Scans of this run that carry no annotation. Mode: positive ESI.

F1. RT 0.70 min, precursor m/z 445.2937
445.2953 : 100.0
427.3634 : 7.6
427.3266 : 12.4
409.3146 : 14.9
271.2321 : 11.4
271.2048 : 36.0
253.1993 : 32.5
225.1558 : 6.2
147.0636 : 7.8
59.0626 : 85.1

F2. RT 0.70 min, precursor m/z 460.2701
460.2713 : 100.0
443.2062 : 11.4
415.2076 : 54.2
387.1992 : 2.2
380.3488 : 3.9
281.1373 : 7.9
263.2344 : 2.7
147.0626 : 3.2
135.0804 : 12.3
119.0847 : 31.8

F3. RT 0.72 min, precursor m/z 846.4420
846.4357 : 72.8
772.3818 : 4.1
724.7667 : 6.6
460.2519 : 7.0
460.1958 : 4.2
432.2380 : 45.9
415.2398 : 5.0
415.2119 : 100.0
281.1394 : 5.3
119.0854 : 9.6

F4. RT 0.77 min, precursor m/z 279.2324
279.2349 : 24.7
219.0860 : 13.4
219.0520 : 17.3
219.0187 : 3.9
205.0836 : 5.7
201.0462 : 46.7
159.0320 : 59.0
158.9951 : 44.5
149.0236 : 80.0
98.9761 : 100.0

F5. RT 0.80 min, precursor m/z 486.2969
486.2961 : 100.0
469.3801 : 4.7
451.3637 : 7.7
433.3609 : 16.6
426.1823 : 4.0
415.3902 : 5.9
415.3511 : 6.9
387.1930 : 8.6
331.1195 : 5.3
100.1140 : 10.6

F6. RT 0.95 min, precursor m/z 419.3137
401.3391 : 12.4
359.2190 : 10.6
359.0880 : 10.6
299.1880 : 20.4
299.1529 : 21.5
239.1318 : 100.0
149.0229 : 40.3
127.1477 : 9.1
98.9761 : 11.9
57.0725 : 9.4

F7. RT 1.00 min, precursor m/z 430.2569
413.3747 : 2.4
395.3093 : 3.5
371.1830 : 2.3
369.9495 : 9.4
367.3263 : 4.5
269.2708 : 3.9
250.1664 : 5.6
102.1305 : 5.3
100.1101 : 3.1
88.1129 : 100.0

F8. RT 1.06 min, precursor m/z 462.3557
462.3603 : 68.8
445.3300 : 81.0
445.1208 : 100.0
429.0868 : 93.7
427.3219 : 26.8
341.0208 : 97.6
223.1707 : 76.7
221.1557 : 26.6
205.1569 : 19.6
187.1472 : 17.0

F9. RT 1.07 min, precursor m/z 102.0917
102.0932 : 66.3
74.0981 : 1.1
60.0839 : 9.3
60.0478 : 100.0
58.0685 : 2.2

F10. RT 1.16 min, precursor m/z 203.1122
203.1107 : 34.0
161.9680 : 8.5
145.0872 : 8.1
143.0534 : 66.3
143.0211 : 20.0
143.0138 : 12.0
102.0925 : 49.9
101.9502 : 18.0
101.0102 : 100.0
82.9992 : 71.0

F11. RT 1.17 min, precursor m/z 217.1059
217.1078 : 71.7
200.0939 : 3.9
173.0783 : 25.6
157.0170 : 41.8
156.9358 : 7.0
155.0684 : 8.7
98.9758 : 100.0
83.0537 : 5.1
55.0652 : 6.2

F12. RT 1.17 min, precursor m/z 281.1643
281.1636 : 38.1
263.2401 : 8.2
245.2271 : 13.2
207.0945 : 11.7
203.0437 : 6.6
151.0275 : 100.0
150.0271 : 59.0
149.0255 : 41.1
127.0857 : 7.0
69.0753 : 7.8

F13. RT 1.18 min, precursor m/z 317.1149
317.1121 : 85.7
300.2497 : 11.5
282.2680 : 20.5
282.2516 : 36.2
281.2554 : 29.7
256.9649 : 100.0
214.9622 : 22.8
196.9137 : 12.4
191.1039 : 12.3
109.1080 : 12.7

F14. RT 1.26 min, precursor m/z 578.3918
578.3942 : 15.1
520.3398 : 100.0
502.3301 : 5.9
184.0733 : 11.9
104.1065 : 2.1

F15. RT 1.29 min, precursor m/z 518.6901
503.3452 : 7.0
501.4122 : 21.0
459.2485 : 60.2
456.1895 : 100.0
455.2057 : 20.0
455.1862 : 20.0
319.2009 : 16.7
211.0731 : 9.1
184.0685 : 50.8
104.1082 : 19.1

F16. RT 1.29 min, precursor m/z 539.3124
539.3123 : 100.0
521.4205 : 14.5
509.7776 : 7.0
504.4088 : 4.7
503.4014 : 6.4
502.3340 : 14.7
455.1893 : 9.6
319.1993 : 4.5
240.0989 : 3.5
104.1084 : 10.3

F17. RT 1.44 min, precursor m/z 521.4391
519.6845 : 5.0
503.4125 : 7.4
503.3319 : 54.4
338.2791 : 3.7
185.0759 : 29.2
184.0734 : 100.0
124.9996 : 5.1
105.1107 : 5.4
104.1075 : 20.9
86.0968 : 4.0

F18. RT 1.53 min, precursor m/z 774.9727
774.9793 : 100.0
536.3046 : 14.7
536.2833 : 6.2
535.3000 : 6.4
534.3041 : 4.5
527.3130 : 5.7
519.3227 : 9.4
518.3297 : 13.3
496.3398 : 8.6
459.2565 : 4.4

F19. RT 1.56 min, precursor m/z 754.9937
754.9913 : 100.0
518.3221 : 51.0
507.3266 : 5.0
497.3383 : 6.7
496.3376 : 58.2
478.3311 : 14.3
459.2473 : 10.6
386.0630 : 4.3
184.0737 : 6.4
104.1079 : 5.2

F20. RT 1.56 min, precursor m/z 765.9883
765.9868 : 27.7
519.3319 : 7.0
519.3090 : 2.0
518.3232 : 100.0
460.2614 : 2.6
459.2487 : 28.8
146.9815 : 1.1
104.1100 : 3.3

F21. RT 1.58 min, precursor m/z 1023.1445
1023.1508 : 100.0
1014.6342 : 5.2
1013.6807 : 10.4
1013.6478 : 17.1
763.9888 : 7.6
536.2974 : 4.8
535.2998 : 9.4
518.3190 : 5.2
496.3516 : 9.5
459.2460 : 12.4

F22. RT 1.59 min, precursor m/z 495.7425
478.3280 : 56.5
419.2551 : 3.4
313.2744 : 7.1
258.1088 : 2.7
184.0724 : 100.0
166.0608 : 1.9
124.9989 : 5.7
104.1070 : 18.3
86.0970 : 4.0
60.0842 : 1.1

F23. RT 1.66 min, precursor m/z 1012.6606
1012.6492 : 100.0
1011.1560 : 1.4
1009.4395 : 0.7
764.9736 : 1.1
544.3388 : 1.7
519.3259 : 1.0
518.3208 : 10.3
496.3365 : 1.1
459.2424 : 0.9
104.1077 : 0.9

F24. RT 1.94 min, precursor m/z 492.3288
475.3788 : 77.8
475.2995 : 100.0
457.3673 : 39.5
436.1762 : 65.2
419.2350 : 53.6
363.1715 : 80.1
307.1127 : 38.9
251.1991 : 67.6
251.0468 : 31.4
229.0059 : 17.8

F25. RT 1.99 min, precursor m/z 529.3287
529.3290 : 100.0
499.7904 : 5.8
492.3451 : 11.9
492.2881 : 1.6
489.2292 : 1.4
445.2031 : 3.9
346.0060 : 1.3
327.2856 : 3.8
162.9440 : 1.8
104.1074 : 8.0

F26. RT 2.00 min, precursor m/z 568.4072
568.4078 : 15.9
510.3549 : 100.0
492.3463 : 7.0
184.0726 : 11.9
104.1075 : 2.2

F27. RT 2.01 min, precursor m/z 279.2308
279.2305 : 13.7
219.0917 : 15.0
219.0528 : 7.7
205.0847 : 9.2
201.0469 : 55.3
173.0520 : 6.6
159.0337 : 55.2
158.9975 : 25.4
149.0234 : 100.0
98.9761 : 67.4

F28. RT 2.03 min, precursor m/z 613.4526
613.4520 : 100.0
596.5005 : 19.7
578.4861 : 36.4
560.4727 : 15.4
542.4673 : 2.7
436.3614 : 1.7
406.3752 : 1.9
392.3593 : 2.2
279.2368 : 2.4
104.1087 : 7.6

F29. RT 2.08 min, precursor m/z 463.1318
446.1266 : 19.6
430.0923 : 23.4
371.1012 : 22.2
355.0663 : 27.9
342.0139 : 23.7
341.0160 : 17.9
297.0821 : 28.3
281.0505 : 100.0
223.0653 : 53.2
207.0320 : 35.1

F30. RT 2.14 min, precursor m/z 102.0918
102.0930 : 63.4
74.0980 : 1.5
60.0846 : 5.5
60.0478 : 100.0
58.0685 : 1.5

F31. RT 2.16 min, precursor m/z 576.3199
576.3223 : 100.0
558.4716 : 4.3
558.4481 : 5.4
540.4381 : 5.7
516.3507 : 6.5
516.2234 : 1.8
516.1736 : 2.4
456.2140 : 2.2
319.1941 : 1.9
88.1126 : 22.2

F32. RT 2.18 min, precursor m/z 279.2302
279.2302 : 30.9
219.0876 : 12.7
219.0536 : 13.5
205.0848 : 8.8
201.0467 : 53.6
173.0527 : 5.2
159.0325 : 40.0
158.9964 : 29.7
149.0224 : 100.0
98.9763 : 51.5

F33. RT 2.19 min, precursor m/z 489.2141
489.2212 : 74.5
471.4231 : 5.1
433.1743 : 8.8
433.1489 : 39.1
377.0919 : 100.0
369.1194 : 5.7
321.0313 : 55.4
295.2095 : 4.7
175.0135 : 4.2
147.0201 : 15.2

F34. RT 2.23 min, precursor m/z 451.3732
451.3678 : 10.9
434.1584 : 19.5
433.3916 : 10.6
433.3658 : 100.0
415.3649 : 48.8
415.3480 : 34.2
397.3572 : 25.5
391.3478 : 13.5
295.1863 : 11.7
280.1158 : 11.4

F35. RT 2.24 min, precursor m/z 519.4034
519.4007 : 100.0
502.4016 : 4.8
501.3929 : 6.8
460.2918 : 1.9
460.2488 : 11.2
459.2721 : 2.3
459.2063 : 7.4
399.2023 : 2.3
303.2328 : 2.2
239.1602 : 5.2

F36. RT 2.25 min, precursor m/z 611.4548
594.4808 : 93.1
576.4709 : 81.7
558.4586 : 27.0
551.4358 : 90.0
524.3704 : 61.5
404.3544 : 6.8
295.1960 : 100.0
280.2342 : 11.7
279.2311 : 9.7
184.0704 : 13.0

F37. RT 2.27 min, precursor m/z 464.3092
447.3542 : 34.1
447.1205 : 48.6
446.3022 : 76.4
431.0962 : 39.5
404.2214 : 32.4
401.3431 : 39.4
383.3358 : 38.5
343.0140 : 48.0
310.3150 : 100.0
292.3016 : 96.4

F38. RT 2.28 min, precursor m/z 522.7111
505.4366 : 24.2
504.4281 : 12.1
504.4027 : 24.2
504.3551 : 12.1
487.4301 : 35.7
487.4036 : 17.8
469.4075 : 11.7
341.2997 : 19.9
184.0745 : 100.0
184.0654 : 14.6

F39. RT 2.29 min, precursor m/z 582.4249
582.4250 : 11.3
524.3703 : 100.0
506.3668 : 6.0
184.0723 : 12.1
104.1063 : 1.4

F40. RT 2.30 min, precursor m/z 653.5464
653.5505 : 100.0
636.5007 : 2.7
635.4150 : 2.7
635.3037 : 6.0
633.4561 : 2.7
550.2385 : 2.5
546.3386 : 2.5
525.3474 : 4.2
333.2163 : 2.4
59.0615 : 5.7

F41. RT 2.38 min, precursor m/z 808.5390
808.5396 : 51.6
548.3560 : 2.5
547.3561 : 47.5
546.3539 : 100.0
545.6151 : 1.1
488.2802 : 10.6
487.2804 : 25.8
184.0713 : 1.5
104.1073 : 2.5

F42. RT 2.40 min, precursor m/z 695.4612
695.4692 : 46.2
664.2633 : 7.8
661.2191 : 4.3
605.1890 : 6.8
580.5428 : 7.1
562.3210 : 8.0
554.8337 : 19.4
554.3367 : 100.0
546.3648 : 5.3
104.1088 : 11.7

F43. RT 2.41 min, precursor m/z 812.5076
812.5161 : 100.0
809.9459 : 1.6
809.9086 : 3.0
665.3464 : 2.2
525.3735 : 2.3
524.3761 : 13.4
521.2252 : 1.3
506.3643 : 8.4
184.0748 : 6.4
104.1074 : 3.9

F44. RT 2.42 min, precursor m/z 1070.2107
1070.2181 : 52.4
1047.7531 : 7.2
548.3648 : 1.7
547.3571 : 47.3
546.3531 : 100.0
538.3922 : 3.3
524.3714 : 2.8
488.2824 : 7.6
487.2813 : 23.6
104.1082 : 1.8

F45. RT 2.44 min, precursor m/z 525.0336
507.3656 : 63.5
506.3623 : 3.8
448.2925 : 3.0
342.3100 : 6.2
185.0764 : 28.6
184.0736 : 100.0
124.9998 : 7.4
105.1111 : 6.1
104.1080 : 22.8
86.0978 : 4.0

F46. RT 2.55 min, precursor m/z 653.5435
653.5445 : 50.7
637.3076 : 100.0
593.4111 : 2.4
593.2617 : 2.0
581.2416 : 18.7
525.2037 : 3.4
525.1810 : 3.6
371.2163 : 2.3
184.0723 : 4.0
59.0626 : 3.5

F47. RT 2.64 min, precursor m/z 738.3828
736.1036 : 2.5
659.2914 : 4.0
637.3080 : 100.0
581.2473 : 36.0
525.1807 : 10.2
102.1280 : 51.9
102.0925 : 6.9
101.1123 : 2.4
100.1134 : 4.0

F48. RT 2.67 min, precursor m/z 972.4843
972.4836 : 17.1
655.3353 : 1.9
654.3318 : 23.4
638.3088 : 6.9
637.3048 : 100.0
582.2455 : 1.1
581.2408 : 15.6
525.1817 : 2.2

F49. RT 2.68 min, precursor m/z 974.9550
974.9596 : 57.5
966.4418 : 3.4
660.3041 : 4.5
659.2894 : 68.5
654.3339 : 16.4
640.3135 : 3.8
639.3211 : 5.2
638.3192 : 7.5
637.3051 : 100.0
581.2457 : 17.4

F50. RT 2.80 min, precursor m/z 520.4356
503.4132 : 100.0
485.4004 : 19.3
467.3900 : 19.2
391.2857 : 6.9
279.2325 : 16.7
240.1579 : 5.7
239.1617 : 6.8
223.1660 : 10.4
205.1530 : 4.4
184.0720 : 8.6

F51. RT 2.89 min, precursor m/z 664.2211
664.2159 : 100.0
604.2186 : 4.2
576.4867 : 2.0
554.2580 : 1.9
554.2305 : 2.4
552.2568 : 2.9
442.2867 : 1.7
344.3028 : 4.3
184.0724 : 23.5
145.0849 : 1.0

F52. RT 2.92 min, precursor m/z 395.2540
395.2567 : 100.0
378.1981 : 2.1
377.3080 : 4.2
353.9459 : 1.5
335.2209 : 23.8
334.8726 : 2.0
321.2118 : 17.3
312.1185 : 1.4
274.9338 : 5.9
274.9041 : 1.8

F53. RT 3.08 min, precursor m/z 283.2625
283.2598 : 90.8
265.2484 : 23.8
247.2361 : 23.2
227.0903 : 11.1
227.0818 : 24.4
200.0909 : 10.4
171.0198 : 18.1
149.1297 : 22.5
114.9617 : 100.0
95.0916 : 13.5

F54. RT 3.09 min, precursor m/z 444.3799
427.3705 : 7.3
427.2998 : 7.1
409.3544 : 8.4
384.2577 : 19.6
384.2392 : 5.2
324.2285 : 100.0
323.2209 : 27.2
310.2156 : 16.6
185.1165 : 7.1
59.0637 : 11.0

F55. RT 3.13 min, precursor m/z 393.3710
393.3671 : 71.5
376.2631 : 21.0
352.3121 : 100.0
351.3044 : 18.9
351.2177 : 21.6
341.2616 : 16.0
273.2598 : 16.7
151.0283 : 39.1
150.0257 : 41.9
149.0238 : 68.3

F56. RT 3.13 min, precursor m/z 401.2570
401.2530 : 14.3
384.3104 : 14.0
383.3187 : 21.0
383.2708 : 23.3
383.2431 : 14.0
366.3025 : 18.2
341.0923 : 86.4
323.2231 : 100.0
312.2994 : 37.9
81.0680 : 15.0

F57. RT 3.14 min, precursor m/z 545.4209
545.4149 : 100.0
527.4871 : 9.4
527.4583 : 7.2
486.2754 : 3.2
485.3063 : 4.3
425.3112 : 8.0
321.2422 : 8.7
321.2289 : 5.6
295.2265 : 5.8
273.1811 : 7.6

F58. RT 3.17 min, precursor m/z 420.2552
420.2543 : 10.5
403.1368 : 7.0
385.2639 : 5.7
379.2261 : 15.2
338.2012 : 100.0
337.1852 : 2.7
325.0380 : 12.3
313.0069 : 6.5
297.0056 : 3.5
149.0211 : 4.5

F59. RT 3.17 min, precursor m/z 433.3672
433.3614 : 100.0
415.3536 : 4.0
373.2979 : 3.4
373.2827 : 6.1
367.2784 : 10.9
350.2404 : 1.9
303.0786 : 2.6
209.1210 : 2.9
139.0661 : 0.6
84.0832 : 0.9

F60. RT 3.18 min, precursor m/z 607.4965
607.4976 : 94.7
589.5029 : 6.8
547.2509 : 10.1
431.3796 : 4.5
323.2233 : 100.0

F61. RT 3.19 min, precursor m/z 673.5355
673.5311 : 77.8
655.4244 : 1.5
613.5346 : 1.5
613.4957 : 12.4
613.4297 : 1.5
389.2764 : 1.3
367.2821 : 15.8
329.2412 : 100.0

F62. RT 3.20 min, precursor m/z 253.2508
236.1735 : 100.0
211.1676 : 13.0
179.1075 : 36.0
170.1470 : 17.6
170.1323 : 17.6
169.1102 : 35.0
127.0874 : 15.2
81.0683 : 28.3
79.0535 : 23.9
69.0757 : 11.2

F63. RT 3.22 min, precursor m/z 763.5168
763.5117 : 100.0
727.5383 : 22.6
703.4556 : 5.6
690.4561 : 9.1
653.5096 : 13.3
635.5040 : 7.9
635.4817 : 12.6
419.2205 : 7.0
383.2391 : 6.4
309.2079 : 12.9

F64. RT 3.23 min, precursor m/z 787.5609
787.5580 : 100.0
727.5401 : 31.4
695.4832 : 2.1
653.5006 : 9.6
635.4972 : 6.8
443.2660 : 73.6
401.2533 : 2.2
383.2439 : 6.1
309.2096 : 19.9
184.0720 : 3.8

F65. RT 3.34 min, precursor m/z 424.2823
407.3448 : 7.3
407.3305 : 5.8
364.2197 : 62.4
323.2238 : 100.0
266.1555 : 8.8
239.1533 : 44.7
238.1415 : 6.7
237.1466 : 68.7
222.1256 : 6.5
96.9927 : 10.7

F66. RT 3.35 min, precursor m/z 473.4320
420.4342 : 9.2
420.3922 : 12.2
413.2981 : 23.2
413.2664 : 100.0
413.2343 : 6.1
413.2257 : 15.2
353.2507 : 21.5
301.1474 : 5.2
88.1142 : 98.4
88.0780 : 7.0

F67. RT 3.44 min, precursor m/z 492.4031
492.3995 : 89.9
475.2995 : 38.8
432.2453 : 6.6
419.2347 : 34.2
391.2837 : 6.3
363.1718 : 37.6
307.1086 : 12.4
251.0473 : 9.1
149.0224 : 5.5
102.1283 : 100.0

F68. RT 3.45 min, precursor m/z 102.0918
102.0930 : 55.0
74.0982 : 2.1
60.0842 : 10.7
60.0477 : 100.0
58.0682 : 2.1

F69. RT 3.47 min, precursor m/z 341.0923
341.0941 : 100.0
324.2154 : 5.8
280.9691 : 8.1
236.9245 : 7.4
229.1526 : 7.3
165.0677 : 6.7
152.0659 : 4.9
117.0190 : 17.5
99.0091 : 18.6
71.0890 : 6.1

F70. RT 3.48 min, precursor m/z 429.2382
429.2405 : 100.0
383.3434 : 4.4
369.1417 : 5.7
341.0204 : 4.1
165.1146 : 1.4
165.0865 : 21.4
147.0833 : 0.9

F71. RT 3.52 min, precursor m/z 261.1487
201.0582 : 34.7
201.0154 : 14.3
160.0392 : 19.4
159.0303 : 13.6
158.9923 : 16.9
141.0059 : 21.1
140.9622 : 17.4
140.0013 : 36.7
99.9798 : 41.1
98.9751 : 100.0

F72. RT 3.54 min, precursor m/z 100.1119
100.1138 : 100.0
83.0881 : 91.3
69.0332 : 2.5
67.0464 : 1.6
58.0675 : 28.6
58.0402 : 6.1
58.0271 : 2.3
55.0577 : 86.1

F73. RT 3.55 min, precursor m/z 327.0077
327.0041 : 85.4
310.3102 : 34.2
310.1851 : 9.0
293.2867 : 7.7
251.0367 : 8.6
251.0011 : 48.8
250.2178 : 6.1
215.0277 : 17.1
174.9901 : 57.1
98.9849 : 100.0

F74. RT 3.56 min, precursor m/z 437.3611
419.3598 : 49.6
419.3400 : 100.0
401.3422 : 60.5
392.2914 : 97.4
280.1581 : 24.7
256.9608 : 24.8
235.2286 : 25.9
221.2229 : 28.2
150.0255 : 46.5
149.0211 : 72.9

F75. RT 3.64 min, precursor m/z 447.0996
429.1082 : 21.3
429.0847 : 100.0
384.3476 : 10.1
343.0170 : 9.5
341.0190 : 42.8
327.0099 : 7.0
308.9839 : 22.6
236.9760 : 9.9
223.0570 : 19.2
149.0230 : 8.4

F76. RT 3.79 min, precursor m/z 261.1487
201.0596 : 20.8
201.0209 : 10.2
160.0346 : 25.1
159.9984 : 16.7
159.0307 : 29.7
158.9953 : 14.2
141.0047 : 17.0
140.0017 : 25.0
99.9789 : 29.4
98.9755 : 100.0

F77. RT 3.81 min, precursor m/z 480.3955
480.3972 : 100.0
463.4092 : 10.7
463.3814 : 7.1
462.3964 : 12.0
445.3727 : 4.4
427.3428 : 9.0
373.0930 : 3.6
90.1177 : 3.7
89.1160 : 22.3
88.1121 : 67.7

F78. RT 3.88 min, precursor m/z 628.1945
628.1915 : 78.6
593.1545 : 7.9
445.1190 : 28.7
429.0888 : 14.9
371.0997 : 100.0
355.0687 : 91.9
341.0167 : 18.1
281.0504 : 20.5
266.9982 : 20.1
223.0629 : 23.4

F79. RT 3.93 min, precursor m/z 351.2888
351.2861 : 100.0
309.1902 : 1.8
309.1721 : 3.1
292.1497 : 1.7
290.9387 : 1.3
268.1734 : 1.4
226.1674 : 2.6
152.1099 : 1.9
151.0924 : 1.5
127.0843 : 4.0

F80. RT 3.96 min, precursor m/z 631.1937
631.1911 : 100.0
374.0975 : 43.2
373.0985 : 41.4
372.1023 : 36.2
371.1030 : 19.1
358.0665 : 38.9
357.0629 : 37.6
356.0707 : 29.1
355.0663 : 13.7
343.0139 : 11.5

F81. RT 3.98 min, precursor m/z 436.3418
436.3426 : 100.0
419.3193 : 5.0
418.3721 : 5.7
401.3401 : 3.9
391.2798 : 45.2
279.1579 : 6.9
271.9759 : 4.8
167.0323 : 7.7
149.0227 : 47.9
113.1303 : 4.1

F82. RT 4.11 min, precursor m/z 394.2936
394.2928 : 100.0
377.3228 : 10.5
311.2089 : 7.2
282.1582 : 10.1
281.1616 : 7.6
168.0346 : 6.7
152.0293 : 25.6
151.0271 : 78.9
150.0250 : 56.3
149.0233 : 46.6

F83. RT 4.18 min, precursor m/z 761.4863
761.4835 : 100.0
744.4545 : 7.0
701.4628 : 1.2
701.4000 : 6.3
699.3240 : 1.3
688.3804 : 2.8
219.1737 : 67.0
203.1423 : 1.6
184.0719 : 5.1
179.1068 : 3.8

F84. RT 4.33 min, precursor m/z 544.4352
544.4358 : 100.0
527.3810 : 1.3
526.4538 : 1.5
509.3460 : 1.7
509.3286 : 2.3
429.3748 : 7.0
355.2775 : 2.6
205.1235 : 1.4
165.0895 : 38.6
116.0701 : 9.1

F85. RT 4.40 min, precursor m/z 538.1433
538.1475 : 40.5
521.1167 : 43.5
503.1138 : 7.4
415.0352 : 3.2
299.0636 : 17.0
297.0832 : 8.2
281.0509 : 88.9
223.0636 : 100.0
207.0312 : 52.0
191.0009 : 3.5

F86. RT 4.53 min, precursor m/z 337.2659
337.2688 : 100.0
254.1656 : 37.2
254.1478 : 62.0
236.1319 : 17.9
216.9500 : 22.9
211.1843 : 22.6
198.0841 : 43.8
84.0846 : 49.9

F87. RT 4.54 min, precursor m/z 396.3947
396.3969 : 34.5
379.3058 : 12.1
379.2262 : 4.6
338.3410 : 100.0
321.3410 : 3.2
321.3152 : 10.5
303.3134 : 6.2
172.0390 : 4.7
101.0656 : 4.1
59.0621 : 71.0

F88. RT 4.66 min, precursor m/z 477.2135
417.1576 : 100.0
361.0956 : 33.0
335.1770 : 45.4
305.0336 : 12.7
279.1138 : 21.1
271.2061 : 14.2
243.1731 : 2.7
223.0508 : 12.2
215.1416 : 9.0
213.1608 : 2.9

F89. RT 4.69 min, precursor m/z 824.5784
824.5759 : 87.7
806.5661 : 100.0
184.0728 : 18.7

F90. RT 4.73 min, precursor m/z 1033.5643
1033.5671 : 100.0
643.2922 : 73.8
413.2660 : 37.3

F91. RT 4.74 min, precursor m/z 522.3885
522.3897 : 100.0
505.4417 : 2.5
504.3790 : 17.1
479.3326 : 1.0
448.3557 : 2.1
368.4089 : 3.0
368.3835 : 6.4
350.3740 : 24.9
224.1409 : 1.3
155.0145 : 2.1

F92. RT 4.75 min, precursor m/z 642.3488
642.3438 : 24.6
625.3210 : 100.0
625.2674 : 2.2
624.3131 : 3.4
569.2597 : 11.2
568.2482 : 2.7
513.1940 : 9.9
512.1978 : 7.7
456.1348 : 3.3
336.1837 : 1.8

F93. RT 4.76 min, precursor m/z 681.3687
681.3741 : 5.8
621.3093 : 100.0
565.2474 : 35.3
509.1843 : 32.7
453.1222 : 11.2
335.1770 : 9.9
279.1138 : 6.4
271.2053 : 5.8
223.0513 : 4.8
215.1414 : 2.2

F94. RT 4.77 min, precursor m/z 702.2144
702.2141 : 100.0
667.1731 : 11.8
445.1178 : 40.9
429.0887 : 46.1
371.1021 : 54.1
355.0695 : 60.4
341.0173 : 28.8
281.0495 : 20.0
266.9992 : 10.5
223.0635 : 13.0

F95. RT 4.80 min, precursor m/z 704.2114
704.2096 : 100.0
669.1778 : 10.4
644.2954 : 27.0
447.1172 : 18.5
431.0869 : 18.8
373.0986 : 21.8
372.1032 : 10.5
371.0993 : 16.9
357.0679 : 21.0
355.0699 : 16.4

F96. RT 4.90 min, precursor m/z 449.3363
449.3385 : 100.0
419.7711 : 2.2
419.3108 : 2.9
410.2559 : 2.9
366.2049 : 3.4
350.3479 : 2.8
345.0282 : 4.7
343.1939 : 4.4
341.1927 : 3.3
59.0639 : 68.5

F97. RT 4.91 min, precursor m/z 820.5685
761.4724 : 100.0
637.4775 : 56.6

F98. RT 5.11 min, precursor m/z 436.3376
436.3335 : 100.0
419.3308 : 15.4
406.2299 : 31.9
391.3029 : 13.3
391.2815 : 60.7
335.1424 : 10.3
279.1525 : 6.7
275.1579 : 12.9
167.0330 : 7.3
149.0239 : 82.2

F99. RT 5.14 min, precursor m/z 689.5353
681.5509 : 100.0
671.5036 : 20.0
638.4611 : 23.0
638.4426 : 26.9
623.4782 : 11.3
622.4830 : 24.9
514.4558 : 19.3
498.5062 : 10.1
498.4845 : 16.2
184.0728 : 22.7

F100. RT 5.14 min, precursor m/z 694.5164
694.5155 : 100.0
665.4767 : 2.0
665.0301 : 1.2
664.9872 : 6.4
624.4231 : 1.4
579.5379 : 7.0
492.4738 : 7.0
474.4691 : 2.9
474.4523 : 2.6
280.2625 : 2.3

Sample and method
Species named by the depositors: Homo sapiens
Project: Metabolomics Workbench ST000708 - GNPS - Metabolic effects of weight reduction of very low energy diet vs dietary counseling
